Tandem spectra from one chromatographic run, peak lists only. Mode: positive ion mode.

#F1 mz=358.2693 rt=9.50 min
95.088	345
98.976	999
109.103	286
116.988	470
134.999	205
153.009	162
189.124	452
198.131	405
321.281	200
335.228	232

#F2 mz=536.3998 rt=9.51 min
98.976	232
121.103	220
189.124	999
198.129	979
241.038	254
321.279	442
358.265	276
377.237	578
393.212	372
395.210	250

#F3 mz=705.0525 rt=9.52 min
189.124	240
198.129	347
321.281	149
358.265	999
358.767	449
367.254	130
367.280	175
377.238	142
393.209	177
395.212	179

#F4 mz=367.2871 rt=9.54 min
98.977	105
116.987	114
131.002	135
134.998	61
149.013	120
167.024	166
189.126	84
198.131	61
337.211	67
367.285	999

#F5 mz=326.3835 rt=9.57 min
184.209	29
186.195	21
186.224	437
187.230	65
273.080	18
326.379	999

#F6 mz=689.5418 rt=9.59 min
184.076	23
282.242	28
333.280	34
335.256	498
336.261	87
337.154	26
375.255	43
377.267	999
378.268	294
379.275	53

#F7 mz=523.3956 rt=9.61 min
98.976	67
114.058	69
144.082	999
145.088	126
155.016	104
156.084	241
164.083	74
165.093	384
184.075	165
245.131	104

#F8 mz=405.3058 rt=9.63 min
123.082	52
150.069	29
151.077	999
152.081	105
173.095	14
175.112	15
177.093	48
191.110	172
192.114	22
205.124	41

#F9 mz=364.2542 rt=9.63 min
108.046	137
110.060	107
136.042	999
137.045	85
138.053	65
154.051	71
211.213	60
285.260	70
346.242	109
364.249	270

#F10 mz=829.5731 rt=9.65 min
213.092	22
277.222	64
425.264	26
426.276	999
427.283	687
428.287	171
463.223	24
475.324	26
574.335	48
829.562	329

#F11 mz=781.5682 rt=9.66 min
184.073	180
277.217	103
317.248	152
375.251	470
376.253	89
377.266	999
378.275	225
426.276	873
427.282	529
428.283	170

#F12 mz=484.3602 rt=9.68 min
109.106	84
133.103	100
171.091	91
321.278	999
322.281	219
329.198	144
337.200	83
481.350	136
482.331	126
484.357	851

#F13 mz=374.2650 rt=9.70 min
95.082	45
109.103	47
131.002	125
149.015	173
167.026	85
319.195	201
320.198	37
337.207	999
338.209	185
355.214	105

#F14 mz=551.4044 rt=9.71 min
131.004	162
149.013	265
167.025	236
197.122	255
263.239	160
319.198	245
337.207	999
337.274	131
338.211	213
374.258	198

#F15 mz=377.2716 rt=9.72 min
81.073	42
131.006	56
136.042	108
149.014	139
167.025	121
319.194	136
320.198	94
337.208	423
338.209	186
377.268	999

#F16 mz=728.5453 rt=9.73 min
197.121	145
206.128	55
243.146	76
337.207	189
374.260	785
374.761	368
375.256	150
377.267	999
378.271	96
393.232	48

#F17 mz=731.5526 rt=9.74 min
197.121	51
206.128	22
337.206	67
338.208	25
374.260	145
374.761	77
375.256	76
377.268	999
378.271	231
379.274	27

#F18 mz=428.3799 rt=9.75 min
85.030	632
144.104	305
151.078	200
165.094	207
191.107	220
205.126	116
311.297	355
337.210	156
369.300	319
428.374	999

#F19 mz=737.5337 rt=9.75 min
245.228	496
257.036	235
263.238	999
264.243	296
335.168	829
337.278	292
403.286	354
404.286	254
409.202	393
411.209	633

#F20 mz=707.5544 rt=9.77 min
184.079	20
353.268	430
354.269	106
375.252	999
376.256	320
377.207	31
377.268	598
378.270	123
379.269	29
622.034	22

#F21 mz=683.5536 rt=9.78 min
95.088	43
331.230	38
333.155	64
337.212	61
347.167	39
353.267	999
354.273	132
375.246	48
508.510	63
622.035	113

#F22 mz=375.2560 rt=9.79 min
135.117	88
136.042	222
149.141	92
154.053	87
217.083	70
255.065	78
317.173	63
335.181	108
349.206	97
375.254	999

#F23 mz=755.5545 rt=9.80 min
184.075	77
349.211	59
375.252	999
376.259	247
377.264	207
400.253	42
403.283	699
404.251	38
404.290	78
554.380	41

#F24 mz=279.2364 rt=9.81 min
81.072	338
95.087	999
105.071	312
107.086	264
109.102	833
121.103	373
123.118	250
131.085	270
133.104	233
145.104	317

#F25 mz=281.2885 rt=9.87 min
81.071	194
93.072	109
95.052	73
95.086	999
96.089	86
109.103	523
110.109	105
165.162	56
245.224	49
254.888	68

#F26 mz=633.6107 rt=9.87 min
95.087	779
97.103	309
109.103	999
111.118	353
123.119	620
125.134	231
137.133	304
263.275	477
281.285	537
299.296	259

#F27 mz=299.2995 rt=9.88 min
79.054	60
81.071	269
93.072	77
95.087	999
96.089	134
109.103	651
110.105	53
111.118	56
123.118	138
137.131	57

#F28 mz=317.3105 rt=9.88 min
79.059	41
81.071	203
91.057	46
93.073	140
95.087	999
96.091	127
97.103	99
109.102	705
123.119	147
137.134	47

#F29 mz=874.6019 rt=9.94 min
126.024	33
208.065	41
339.270	122
340.273	32
354.173	31
357.281	108
358.283	37
464.284	999
465.287	277
466.288	111

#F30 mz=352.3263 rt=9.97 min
93.072	168
95.088	999
107.087	139
109.101	292
121.101	179
123.118	194
135.119	198
161.136	213
195.178	221
335.297	275

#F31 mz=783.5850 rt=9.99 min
184.075	41
343.264	30
374.306	30
375.253	28
400.255	18
401.269	129
402.271	43
403.283	999
404.287	248
405.292	44

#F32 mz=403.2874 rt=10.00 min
115.968	84
117.958	76
118.971	120
119.956	74
131.086	79
149.990	85
173.131	108
247.933	98
373.962	184
403.283	999

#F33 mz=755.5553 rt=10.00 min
343.262	17
374.304	999
375.252	905
375.307	254
376.254	210
376.312	36
377.258	24
401.267	37
403.282	450
404.287	99

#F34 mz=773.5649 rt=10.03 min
333.240	23
343.264	34
393.261	871
394.265	195
395.271	29
401.269	122
402.273	27
403.283	999
404.287	222
405.295	28

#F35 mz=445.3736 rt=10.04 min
137.098	72
149.097	31
165.093	999
166.096	123
177.093	68
189.094	40
191.111	29
203.109	157
204.111	27
217.125	29

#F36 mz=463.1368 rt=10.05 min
165.093	351
203.108	429
223.066	397
225.045	870
226.045	132
281.055	153
285.009	126
299.063	999
300.064	248
301.060	119

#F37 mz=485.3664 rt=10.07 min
185.165	79
187.034	36
225.047	39
227.042	45
267.177	29
321.272	29
390.954	29
482.374	42
483.329	41
485.361	999

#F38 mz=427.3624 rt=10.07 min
151.081	208
165.094	999
166.096	188
177.090	206
189.094	166
191.108	134
203.111	939
204.115	145
217.126	149
349.210	173

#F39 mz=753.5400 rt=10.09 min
125.022	30
293.252	13
374.302	29
375.251	819
376.255	154
377.259	22
401.192	10
401.267	999
402.271	230
403.278	75

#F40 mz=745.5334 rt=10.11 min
125.023	23
293.251	18
333.239	23
375.252	999
376.256	238
377.260	35
393.262	940
394.267	226
395.269	39

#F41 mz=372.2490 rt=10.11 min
95.086	619
98.980	225
109.103	380
113.061	986
121.103	351
135.000	205
275.241	210
293.244	285
331.196	207
349.206	999

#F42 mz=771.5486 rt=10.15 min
125.023	12
333.242	30
375.250	11
393.263	999
394.265	173
395.273	13
401.267	195
402.269	54
403.284	604
404.284	118

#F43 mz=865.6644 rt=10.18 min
227.107	52
321.276	41
322.281	26
403.284	299
404.288	82
483.350	108
484.354	255
485.360	999
486.365	250
487.367	59

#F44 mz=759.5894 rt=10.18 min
133.103	19
184.076	169
375.253	37
376.256	57
379.282	117
380.288	27
401.276	19
403.283	999
404.288	252
405.293	48

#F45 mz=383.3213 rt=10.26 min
93.072	708
95.087	999
105.072	318
107.087	653
109.102	698
121.103	673
133.103	385
135.119	612
147.118	316
161.133	313

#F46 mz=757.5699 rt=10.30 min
184.078	51
368.246	26
375.220	42
379.284	235
380.287	61
398.261	101
398.759	53
401.267	999
402.271	249
403.275	39

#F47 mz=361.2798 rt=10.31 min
91.056	134
93.072	142
95.050	999
95.087	156
105.072	170
107.051	237
117.071	118
121.067	121
121.104	122
131.087	116

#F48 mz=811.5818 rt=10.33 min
184.075	19
301.253	10
373.273	13
401.268	186
402.272	54
433.293	999
434.297	283
435.298	35

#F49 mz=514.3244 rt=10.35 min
132.043	165
134.063	275
160.044	323
178.051	880
238.072	533
354.246	193
372.255	999
373.257	217
412.284	300
413.286	237

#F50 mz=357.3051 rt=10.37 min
81.070	187
93.069	173
95.087	999
107.086	155
109.102	953
121.104	309
123.118	239
137.135	242
149.133	211
279.266	126

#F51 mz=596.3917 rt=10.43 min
95.051	237
113.061	517
187.028	271
301.254	999
302.258	240
333.174	783
334.179	288
335.170	309
373.184	417
435.204	371

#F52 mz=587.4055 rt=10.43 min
113.062	292
209.122	999
218.127	826
219.019	140
357.209	201
375.222	601
376.225	167
398.260	227
399.222	145
417.231	226

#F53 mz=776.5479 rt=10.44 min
125.022	18
209.122	67
218.127	80
375.221	13
398.259	212
398.761	112
399.262	32
401.267	999
402.271	125

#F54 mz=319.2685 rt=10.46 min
91.056	120
93.070	104
95.051	409
95.087	89
105.071	90
107.087	90
113.061	999
131.089	92
133.102	91
145.105	93

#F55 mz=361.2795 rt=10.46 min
91.054	207
93.071	118
95.051	999
95.086	130
105.071	174
107.051	304
107.088	113
121.102	112
131.086	154
145.102	122

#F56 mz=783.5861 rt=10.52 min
125.022	12
184.075	24
401.267	999
402.271	527
403.274	95
404.276	12
405.299	241
406.303	50

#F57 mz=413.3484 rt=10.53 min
108.044	157
136.041	999
151.079	201
152.036	837
154.051	274
177.093	154
204.070	248
218.083	216
232.097	229
236.090	155

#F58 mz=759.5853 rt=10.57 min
184.075	57
345.280	13
377.267	999
378.271	243
379.274	35
401.268	24
402.273	21
405.298	831
406.302	195
407.306	24

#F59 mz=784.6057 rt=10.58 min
184.074	22
345.276	16
401.267	223
402.272	59
403.273	12
405.298	999
406.302	127
421.266	11

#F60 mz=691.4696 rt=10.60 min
184.073	131
309.131	72
309.173	62
337.106	81
337.168	61
377.270	105
622.022	50
633.479	50
689.436	48
691.462	999

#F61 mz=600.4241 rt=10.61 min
145.103	527
157.103	665
165.094	710
171.120	434
185.136	452
203.146	730
221.157	999
286.190	389
303.197	466
352.239	679

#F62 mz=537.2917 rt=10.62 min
184.079	53
435.254	100
437.266	59
438.276	50
463.250	114
509.290	417
510.294	142
521.258	45
522.262	125
537.287	999

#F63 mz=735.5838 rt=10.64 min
208.997	21
244.153	27
376.273	39
376.775	20
377.267	294
378.271	94
379.282	999
380.285	240
381.289	44
417.260	24

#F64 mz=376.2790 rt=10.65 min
95.087	98
131.004	204
149.013	185
167.028	154
208.996	76
223.052	314
321.211	180
339.222	999
340.225	137
357.232	198

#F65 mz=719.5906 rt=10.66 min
360.278	25
360.780	18
363.288	999
364.292	235
365.136	19
365.293	20
377.267	193
378.271	45
379.283	255
380.289	55

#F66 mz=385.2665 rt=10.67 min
93.072	496
95.086	999
105.071	369
107.087	519
109.101	579
121.102	823
133.102	658
135.118	565
147.119	419
161.134	298

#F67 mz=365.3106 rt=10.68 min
91.056	447
93.072	578
95.086	999
105.072	458
107.087	560
109.102	809
119.086	491
121.102	806
133.103	480
135.119	541

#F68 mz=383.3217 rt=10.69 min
91.055	405
93.072	648
95.087	842
107.086	738
109.103	634
119.087	370
121.103	999
133.102	449
135.118	752
147.119	418

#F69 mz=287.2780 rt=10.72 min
91.057	741
93.071	581
105.071	999
107.088	872
119.088	604
121.103	754
133.103	746
135.117	587
147.119	750
161.134	682

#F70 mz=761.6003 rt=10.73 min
184.076	27
211.137	19
305.286	21
377.267	193
378.272	44
379.283	456
380.286	103
405.299	999
406.302	258
407.304	38

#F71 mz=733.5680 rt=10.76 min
319.264	13
377.267	999
378.271	233
379.282	210
380.284	36

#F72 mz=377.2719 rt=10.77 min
113.059	61
117.069	43
145.105	35
147.120	34
205.162	34
295.267	41
319.277	29
333.153	31
335.163	51
377.268	999

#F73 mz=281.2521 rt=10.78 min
95.087	680
105.072	738
107.087	562
109.102	999
119.087	812
121.103	530
123.119	503
133.105	601
147.119	559
245.228	438

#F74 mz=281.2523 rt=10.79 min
91.055	601
93.071	428
95.087	999
105.072	786
107.087	652
109.103	959
119.087	959
133.103	776
147.119	619
161.136	385

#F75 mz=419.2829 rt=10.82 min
131.089	15
135.122	17
136.043	25
147.119	14
211.933	20
359.256	115
360.259	48
416.318	16
417.320	41
419.278	999

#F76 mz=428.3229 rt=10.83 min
103.057	89
120.082	999
121.084	103
149.061	58
151.078	127
165.094	61
166.087	349
177.096	66
191.109	45
205.123	47

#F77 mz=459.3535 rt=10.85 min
121.103	79
149.098	241
159.122	83
165.094	999
177.093	247
191.107	218
203.107	162
205.124	222
217.126	85
337.205	261

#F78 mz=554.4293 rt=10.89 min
149.013	121
167.026	137
223.050	239
244.153	116
339.221	999
340.226	230
357.230	160
376.275	125
376.778	141
395.246	164

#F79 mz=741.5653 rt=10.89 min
210.128	294
265.253	732
339.291	473
379.283	646
380.284	272
388.274	928
388.779	302
413.220	999
415.214	417
741.566	327

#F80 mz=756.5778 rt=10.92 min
184.077	188
303.269	28
373.239	27
375.198	23
376.320	176
377.319	47
379.283	197
400.275	29
403.282	999
404.286	121

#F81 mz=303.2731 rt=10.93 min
91.056	999
93.071	576
95.087	715
105.071	838
107.087	448
117.071	462
119.086	624
121.102	432
131.087	717
145.104	663

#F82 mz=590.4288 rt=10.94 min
189.125	363
198.126	184
210.129	241
219.137	233
359.226	999
360.232	238
377.237	998
400.278	279
401.237	460
419.246	263

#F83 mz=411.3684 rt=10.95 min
95.086	582
109.103	879
121.102	519
133.102	835
147.118	644
161.135	771
175.150	708
189.166	714
191.181	753
203.181	999

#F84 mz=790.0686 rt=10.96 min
303.270	999
304.271	263
395.212	283
403.282	578
404.285	671
405.290	683
406.291	407
409.292	311
437.219	663
439.220	332

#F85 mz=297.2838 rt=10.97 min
81.072	256
93.071	444
95.087	513
107.087	688
109.102	370
111.081	266
121.104	630
125.099	282
135.118	999
149.135	738

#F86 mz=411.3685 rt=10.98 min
109.103	799
121.103	510
133.102	507
135.119	654
147.118	580
161.134	612
175.150	991
189.165	703
191.181	470
203.182	999

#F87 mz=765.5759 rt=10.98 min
184.078	23
189.003	21
343.263	49
385.269	22
403.214	21
403.284	999
404.287	283
405.290	57
705.544	32
765.566	615

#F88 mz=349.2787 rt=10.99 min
109.067	114
119.089	36
123.085	122
133.098	28
179.144	999
180.148	64
193.161	30
259.126	27
293.208	28
349.276	143

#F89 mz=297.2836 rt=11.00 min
93.071	547
95.086	518
97.066	326
97.103	300
107.087	906
109.102	338
111.081	317
121.103	871
135.118	999
149.134	489

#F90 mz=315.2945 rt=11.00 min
93.072	478
95.085	351
97.067	338
107.087	787
109.102	458
121.103	999
135.119	880
149.134	717
247.244	539
265.254	332

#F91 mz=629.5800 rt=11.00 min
135.118	150
149.134	172
163.150	98
177.165	98
247.244	783
248.247	170
265.254	866
266.258	174
297.280	999
298.283	206

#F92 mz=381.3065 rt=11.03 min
95.087	574
105.072	570
107.087	430
109.102	436
121.102	999
133.103	506
135.118	488
145.103	671
159.119	551
285.260	583

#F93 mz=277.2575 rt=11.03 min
81.032	38
91.055	126
95.050	999
95.091	68
96.056	63
105.072	107
107.089	58
109.066	93
109.104	37
277.256	119

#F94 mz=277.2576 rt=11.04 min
81.071	42
91.054	116
95.051	999
95.084	55
96.054	113
105.071	40
119.088	65
133.101	36
201.049	39
277.255	110

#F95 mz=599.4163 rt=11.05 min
187.029	192
283.050	200
303.268	421
321.280	999
322.283	216
375.199	329
395.210	186
437.219	573
438.225	232
439.217	225

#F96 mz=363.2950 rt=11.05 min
119.087	395
121.102	999
131.088	743
133.102	503
135.119	414
145.102	926
159.119	884
173.135	398
247.244	371
285.260	816

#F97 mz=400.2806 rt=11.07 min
95.087	384
98.976	260
121.102	224
177.009	244
210.129	251
321.280	636
335.225	241
359.226	781
360.230	266
377.237	999

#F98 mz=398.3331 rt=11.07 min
95.087	383
98.976	279
119.086	269
121.103	330
303.269	377
321.281	922
322.282	281
335.230	321
359.227	999
377.236	905

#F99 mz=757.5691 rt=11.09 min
184.075	228
185.080	14
377.268	255
378.271	66
403.283	999
404.286	261
405.291	37

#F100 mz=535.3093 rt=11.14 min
139.117	50
188.152	55
197.082	58
198.970	51
205.123	66
248.180	73
258.035	55
311.222	131
321.274	56
535.303	999

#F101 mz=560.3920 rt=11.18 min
95.050	111
113.061	190
173.013	164
183.033	157
187.029	117
197.049	166
209.084	118
277.254	999
278.257	201
295.265	232

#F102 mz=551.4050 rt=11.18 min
113.060	700
206.128	761
215.132	440
219.020	521
224.138	335
257.144	358
295.265	394
351.222	999
352.223	314
369.231	719

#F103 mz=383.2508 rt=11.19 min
95.050	449
113.061	999
167.038	284
169.020	279
173.011	595
175.008	310
183.037	562
187.029	356
197.048	289
277.256	692

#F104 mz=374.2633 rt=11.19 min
95.050	229
98.977	138
113.061	999
125.024	113
177.012	164
277.254	212
295.265	353
351.222	680
352.224	211
369.230	502

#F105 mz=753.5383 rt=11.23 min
125.024	33
377.267	999
378.270	243
379.274	22
395.279	12
396.281	15
399.252	708
400.254	156
401.257	23
403.285	57

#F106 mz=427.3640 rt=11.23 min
147.118	427
159.118	517
161.134	495
175.150	596
177.165	447
187.150	481
189.165	800
201.165	999
215.180	633
409.346	489

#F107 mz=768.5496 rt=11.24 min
136.041	60
374.268	71
377.267	141
378.269	29
392.279	999
393.284	283
394.283	53
395.275	73
399.252	55
415.283	31

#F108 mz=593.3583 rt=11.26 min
109.103	98
123.046	269
151.040	128
163.040	718
165.056	999
179.069	237
297.079	116
315.089	336
316.079	113
441.304	143

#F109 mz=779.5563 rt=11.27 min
184.075	57
392.284	28
395.279	32
399.250	564
400.255	161
401.259	31
403.283	999
404.287	236
405.299	93
499.308	17

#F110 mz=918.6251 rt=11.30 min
319.242	59
337.256	253
338.253	67
357.280	57
490.295	999
491.298	340
508.307	159
526.318	62
527.321	45
864.575	53

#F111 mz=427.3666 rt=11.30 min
137.101	96
149.097	167
163.114	110
165.093	999
166.096	90
175.114	98
177.094	225
191.109	291
203.144	86
205.122	259

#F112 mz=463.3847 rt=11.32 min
149.098	147
165.093	999
166.096	120
177.093	170
191.108	181
203.109	136
205.124	266
219.140	96
231.141	100
427.356	123

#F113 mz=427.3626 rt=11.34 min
137.098	62
149.098	127
163.114	92
165.093	999
166.096	108
177.092	175
191.108	170
203.108	108
205.124	179
219.140	67

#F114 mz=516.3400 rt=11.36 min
132.047	93
134.062	308
153.042	35
160.042	372
161.046	72
178.051	999
179.054	95
196.063	220
238.072	516
239.076	75

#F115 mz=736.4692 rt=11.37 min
162.024	194
165.093	674
179.051	651
233.060	324
245.061	63
291.066	66
308.091	999
309.095	149
381.298	172
428.363	57

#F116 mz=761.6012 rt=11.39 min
184.074	316
185.079	21
301.217	14
381.298	453
382.302	65
383.300	12
401.275	11
403.283	999
404.286	282
405.291	41

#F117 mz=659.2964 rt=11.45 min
181.086	41
209.078	45
239.093	41
335.252	90
337.269	102
339.283	130
340.293	88
359.182	44
391.165	49
659.289	999

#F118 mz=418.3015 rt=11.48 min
136.041	999
152.036	366
154.053	190
218.082	136
222.078	121
232.099	137
236.092	119
250.109	125
400.282	106
418.298	247

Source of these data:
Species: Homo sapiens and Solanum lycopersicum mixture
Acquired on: maXis
Material: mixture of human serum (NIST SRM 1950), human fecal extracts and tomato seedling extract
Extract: 70/30 methanol/water, SPE Oasis HLB
Serum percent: 25
Title: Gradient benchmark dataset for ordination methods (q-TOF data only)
